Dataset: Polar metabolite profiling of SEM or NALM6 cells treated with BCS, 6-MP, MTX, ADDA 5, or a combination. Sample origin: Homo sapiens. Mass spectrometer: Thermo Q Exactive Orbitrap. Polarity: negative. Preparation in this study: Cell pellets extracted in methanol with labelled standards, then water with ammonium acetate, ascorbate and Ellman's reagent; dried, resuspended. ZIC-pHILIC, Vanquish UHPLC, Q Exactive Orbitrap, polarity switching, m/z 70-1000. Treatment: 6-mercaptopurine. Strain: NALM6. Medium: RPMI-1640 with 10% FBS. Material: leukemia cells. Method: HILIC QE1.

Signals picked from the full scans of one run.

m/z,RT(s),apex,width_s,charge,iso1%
269.040,410,1.3e6,3,-,-
273.073,410,1.3e6,3,-,-
247.046,410,1.2e6,3,-,-
319.970,410,1.2e6,5,-,-
250.065,410,1.2e6,3,-,-
277.038,410,1.2e6,3,-,-
355.052,410,1.2e6,3,-,-
365.976,410,1.1e6,4,-,-
593.960,410,1.0e6,4,-,-
305.033,410,9.7e5,4,-,-
167.989,410,9.5e5,6,-,-
418.997,410,9.3e5,4,-,-
249.043,410,9.1e5,4,-,-
362.994,410,8.7e5,3,-,-
292.068,410,8.6e5,3,-,-
226.047,410,8.6e5,3,-,-
322.981,410,8.4e5,3,-,-
492.933,410,8.4e5,3,-,-
108.022,410,8.2e5,11,-,-
189.021,410,8.1e5,14,-,-
243.024,410,8.0e5,5,-,-
416.947,410,7.8e5,5,-,-
135.040,410,7.6e5,11,-,-
398.956,410,7.6e5,5,-,-
353.009,410,7.5e5,4,-,-
321.986,410,7.5e5,5,-,-
124.988,410,7.4e5,8,-,-
515.036,410,7.1e5,4,-,-
459.046,410,7.1e5,3,-,-
241.021,410,6.8e5,5,-,-
291.975,410,6.8e5,3,-,-
460.961,410,6.8e5,4,-,-
391.002,410,6.6e5,4,-,-
293.176,410,6.5e5,3,-,-
291.009,410,6.2e5,3,-,-
178.992,410,6.2e5,5,-,-
184.979,410,6.0e5,6,-,-
274.481,410,6.0e5,5,-,-
293.069,410,5.8e5,3,-,-
350.043,410,5.8e5,3,-,-
